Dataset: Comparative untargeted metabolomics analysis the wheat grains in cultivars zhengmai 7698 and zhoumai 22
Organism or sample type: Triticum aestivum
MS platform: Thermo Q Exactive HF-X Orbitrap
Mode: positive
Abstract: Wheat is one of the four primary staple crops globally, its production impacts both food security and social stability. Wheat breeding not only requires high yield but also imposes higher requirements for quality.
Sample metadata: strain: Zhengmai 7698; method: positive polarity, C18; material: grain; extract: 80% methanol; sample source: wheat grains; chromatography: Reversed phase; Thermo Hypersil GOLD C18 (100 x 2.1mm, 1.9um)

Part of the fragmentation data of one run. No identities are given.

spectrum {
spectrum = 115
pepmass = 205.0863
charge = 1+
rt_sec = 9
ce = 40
(58.066,100)
(68.050,4)
(69.034,2)
(81.034,4)
(93.070,3)
(97.029,3)
(99.045,3)
(109.028,2)
(121.065,3)
(121.101,2)
(146.060,4)
(148.074,2)
(159.080,3)
(160.076,5)
(177.053,2)
}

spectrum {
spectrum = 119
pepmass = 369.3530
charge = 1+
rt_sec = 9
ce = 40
(213.906,90)
(267.867,87)
(288.091,85)
(300.974,100)
(369.349,96)
}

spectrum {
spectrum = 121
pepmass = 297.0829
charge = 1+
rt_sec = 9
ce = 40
(77.058,78)
(87.887,69)
(95.057,83)
(135.044,100)
(193.871,73)
(196.186,76)
(266.999,82)
(275.932,74)
(283.029,89)
}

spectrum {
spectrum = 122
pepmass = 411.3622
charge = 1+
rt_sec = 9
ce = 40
(227.212,38)
(300.946,53)
(300.979,46)
(411.361,100)
}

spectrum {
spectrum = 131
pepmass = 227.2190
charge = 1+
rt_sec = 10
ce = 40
(55.055,26)
(57.071,28)
(59.032,100)
(61.011,34)
(69.070,40)
(73.048,53)
(75.027,60)
(77.042,79)
(91.058,86)
(93.037,70)
(105.073,43)
(167.071,33)
(217.259,49)
}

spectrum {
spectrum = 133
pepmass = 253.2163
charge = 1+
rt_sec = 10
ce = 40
(54.100,18)
(62.392,20)
(63.800,20)
(114.919,16)
(215.620,81)
(215.648,100)
}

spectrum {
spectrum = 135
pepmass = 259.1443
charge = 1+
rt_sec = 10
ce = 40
(69.975,24)
(96.081,36)
(259.143,100)
}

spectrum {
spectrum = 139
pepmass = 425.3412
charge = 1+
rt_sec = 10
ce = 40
(66.982,100)
(155.933,81)
(170.864,84)
(300.947,83)
(425.337,93)
}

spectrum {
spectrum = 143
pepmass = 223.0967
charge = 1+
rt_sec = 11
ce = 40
(58.066,33)
(72.071,28)
(81.034,37)
(83.050,39)
(91.054,37)
(93.070,32)
(98.097,32)
(111.080,38)
(133.101,92)
(134.940,27)
(150.128,50)
(167.085,58)
(209.012,100)
}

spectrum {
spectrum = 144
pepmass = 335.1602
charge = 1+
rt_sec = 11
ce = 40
(194.938,37)
(300.947,53)
(300.981,60)
(335.163,100)
}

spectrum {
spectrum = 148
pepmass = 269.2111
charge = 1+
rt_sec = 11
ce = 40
(57.071,92)
(76.885,57)
(211.108,100)
}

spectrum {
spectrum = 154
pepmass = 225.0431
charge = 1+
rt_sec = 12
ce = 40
(73.079,35)
(81.116,37)
(95.086,37)
(167.071,32)
(185.016,42)
(218.073,33)
(225.043,100)
}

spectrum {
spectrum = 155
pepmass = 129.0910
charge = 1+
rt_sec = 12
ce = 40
(63.025,79)
(70.449,87)
(76.835,87)
(113.478,100)
}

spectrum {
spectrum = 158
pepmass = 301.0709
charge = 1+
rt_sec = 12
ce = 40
(68.014,19)
(216.273,100)
(301.070,87)
}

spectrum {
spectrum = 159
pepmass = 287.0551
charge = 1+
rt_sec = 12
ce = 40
(81.034,24)
(287.055,100)
}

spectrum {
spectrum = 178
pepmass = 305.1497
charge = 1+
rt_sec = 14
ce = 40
(59.997,29)
(63.023,28)
(90.936,27)
(158.081,34)
(300.974,34)
(305.148,100)
}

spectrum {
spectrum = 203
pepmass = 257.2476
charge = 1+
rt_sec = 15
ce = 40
(57.071,87)
(71.086,49)
(117.937,28)
(145.102,26)
(234.758,23)
(257.245,100)
}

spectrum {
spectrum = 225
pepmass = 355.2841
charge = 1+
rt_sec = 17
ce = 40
(91.058,73)
(276.113,63)
(292.864,71)
(300.963,100)
(355.282,76)
}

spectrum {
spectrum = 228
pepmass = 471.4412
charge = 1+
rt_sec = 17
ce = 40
(59.032,14)
(91.058,18)
(167.056,18)
(185.088,15)
(188.825,15)
(216.230,100)
(216.257,47)
(219.841,16)
(245.231,28)
(300.949,31)
}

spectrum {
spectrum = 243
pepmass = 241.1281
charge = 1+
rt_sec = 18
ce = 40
(109.028,41)
(181.050,67)
(181.071,13)
(217.001,100)
(217.026,29)
}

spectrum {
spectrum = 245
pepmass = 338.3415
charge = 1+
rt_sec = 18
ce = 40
(57.071,44)
(95.087,59)
(158.835,54)
(300.967,100)
(318.160,58)
(338.341,51)
}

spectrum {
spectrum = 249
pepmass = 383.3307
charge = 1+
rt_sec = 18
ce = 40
(81.070,27)
(91.989,19)
(146.881,20)
(218.901,38)
(218.927,100)
(239.288,19)
(240.111,24)
(279.809,25)
(300.962,42)
(383.329,80)
}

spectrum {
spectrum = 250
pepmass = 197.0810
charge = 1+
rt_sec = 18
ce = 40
(81.070,62)
(95.049,64)
(95.086,71)
(105.034,78)
(105.069,55)
(137.060,81)
(155.085,65)
(179.107,94)
(197.079,100)
}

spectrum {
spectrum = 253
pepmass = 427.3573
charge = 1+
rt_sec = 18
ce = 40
(55.055,11)
(90.087,9)
(216.138,12)
(216.163,100)
(300.949,21)
(300.984,12)
(427.359,14)
}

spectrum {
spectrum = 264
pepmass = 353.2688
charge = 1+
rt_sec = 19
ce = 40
(51.388,10)
(52.211,10)
(115.175,11)
(149.414,11)
(166.903,11)
(214.625,49)
(214.651,100)
(300.954,45)
(353.269,14)
}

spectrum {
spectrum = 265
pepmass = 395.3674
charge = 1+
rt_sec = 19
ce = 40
(63.953,70)
(138.957,64)
(300.960,100)
(395.370,90)
}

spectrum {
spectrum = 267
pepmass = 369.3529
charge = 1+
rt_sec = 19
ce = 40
(74.003,44)
(100.046,52)
(187.133,44)
(202.960,50)
(300.961,100)
}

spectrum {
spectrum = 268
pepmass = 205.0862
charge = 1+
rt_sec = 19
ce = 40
(58.066,100)
(68.050,4)
(69.034,2)
(81.034,3)
(85.029,2)
(108.081,3)
(121.065,3)
(146.060,4)
(148.075,3)
(159.080,3)
(160.076,5)
}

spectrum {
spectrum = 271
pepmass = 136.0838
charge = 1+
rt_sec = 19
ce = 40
(54.270,54)
(57.364,69)
(60.992,87)
(62.380,100)
(81.587,66)
(93.841,73)
(109.643,79)
(111.692,59)
}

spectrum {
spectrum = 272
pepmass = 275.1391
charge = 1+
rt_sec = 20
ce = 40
(189.855,14)
(272.285,16)
(275.138,100)
}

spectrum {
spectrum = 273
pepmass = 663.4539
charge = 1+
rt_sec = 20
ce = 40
(55.073,15)
(73.925,15)
(92.031,16)
(97.122,15)
(216.066,70)
(216.092,100)
(300.973,46)
}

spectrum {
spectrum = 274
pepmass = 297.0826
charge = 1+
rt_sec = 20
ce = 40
(63.029,63)
(81.070,75)
(96.999,64)
(135.044,100)
(181.050,92)
(196.817,63)
(249.230,75)
(283.030,68)
}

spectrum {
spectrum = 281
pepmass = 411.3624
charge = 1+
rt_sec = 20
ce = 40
(74.907,12)
(83.055,11)
(102.041,12)
(121.123,12)
(216.071,100)
(216.097,25)
(300.947,17)
(300.978,18)
(411.365,21)
}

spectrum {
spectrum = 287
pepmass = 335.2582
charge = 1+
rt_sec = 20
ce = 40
(56.730,13)
(57.785,15)
(60.518,14)
(100.586,16)
(143.431,16)
(218.516,100)
(300.969,29)
}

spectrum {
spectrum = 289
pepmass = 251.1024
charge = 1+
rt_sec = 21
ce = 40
(88.076,45)
(153.911,19)
(167.086,28)
(178.078,36)
(217.799,100)
(217.826,80)
(223.076,33)
(251.101,79)
}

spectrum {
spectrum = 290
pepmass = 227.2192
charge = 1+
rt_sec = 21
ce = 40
(59.032,92)
(62.997,24)
(73.047,47)
(75.027,56)
(77.042,100)
(91.058,86)
(93.037,49)
(95.903,22)
(96.922,23)
(97.102,28)
(105.073,30)
(167.070,27)
(177.926,22)
}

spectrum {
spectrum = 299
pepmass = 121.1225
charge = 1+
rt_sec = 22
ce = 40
(56.026,99)
(58.569,90)
(62.405,100)
(81.245,93)
(107.527,98)
}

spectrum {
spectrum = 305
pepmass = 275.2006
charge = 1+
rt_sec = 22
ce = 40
(62.408,28)
(87.426,28)
(119.202,25)
(135.366,27)
(221.527,58)
(221.554,100)
(275.201,57)
}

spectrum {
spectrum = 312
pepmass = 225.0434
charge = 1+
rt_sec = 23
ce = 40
(52.603,13)
(69.497,12)
(71.336,16)
(72.539,14)
(76.526,15)
(105.034,19)
(165.268,14)
(207.364,16)
(218.358,100)
(225.044,46)
}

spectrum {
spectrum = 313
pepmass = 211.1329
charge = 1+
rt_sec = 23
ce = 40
(95.050,94)
(123.044,100)
}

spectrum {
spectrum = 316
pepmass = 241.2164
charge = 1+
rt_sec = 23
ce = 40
(52.951,22)
(59.950,23)
(79.896,25)
(95.104,24)
(98.876,23)
(109.029,51)
(181.050,100)
}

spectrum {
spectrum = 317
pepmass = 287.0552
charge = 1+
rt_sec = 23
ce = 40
(59.474,16)
(73.351,15)
(74.610,16)
(93.037,15)
(101.882,17)
(161.384,17)
(215.479,16)
(221.532,45)
(221.558,30)
(287.054,100)
}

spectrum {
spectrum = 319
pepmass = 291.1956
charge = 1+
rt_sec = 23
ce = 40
(55.009,9)
(148.942,10)
(216.186,100)
}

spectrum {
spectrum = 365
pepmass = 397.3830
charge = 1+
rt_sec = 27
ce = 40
(57.964,30)
(95.086,40)
(250.017,36)
(300.978,83)
(375.082,34)
(397.381,100)
}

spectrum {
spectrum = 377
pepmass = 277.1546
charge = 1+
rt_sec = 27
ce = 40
(114.091,29)
(277.155,100)
}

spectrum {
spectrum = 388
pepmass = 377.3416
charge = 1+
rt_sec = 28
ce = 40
(120.873,43)
(157.105,43)
(179.035,41)
(300.965,69)
(377.343,100)
}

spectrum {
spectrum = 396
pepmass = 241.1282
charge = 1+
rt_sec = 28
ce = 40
(93.037,27)
(181.050,100)
(203.790,30)
}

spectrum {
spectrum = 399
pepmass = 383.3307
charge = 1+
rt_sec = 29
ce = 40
(81.070,44)
(95.086,24)
(179.960,22)
(245.812,20)
(245.960,23)
(300.977,55)
(304.698,23)
(383.328,100)
}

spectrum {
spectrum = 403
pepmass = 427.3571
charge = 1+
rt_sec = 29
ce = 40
(66.063,72)
(120.951,67)
(147.092,71)
(286.294,78)
(300.958,100)
(427.360,88)
}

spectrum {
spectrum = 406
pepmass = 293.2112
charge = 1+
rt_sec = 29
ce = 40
(83.880,31)
(92.061,31)
(214.082,35)
(220.255,32)
(221.252,55)
(221.278,100)
(293.211,79)
}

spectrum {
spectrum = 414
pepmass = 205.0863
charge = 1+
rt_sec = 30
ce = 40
(58.066,100)
(68.050,2)
(69.034,2)
(81.034,4)
(97.029,2)
(99.044,2)
(121.065,3)
(146.060,5)
(160.075,6)
}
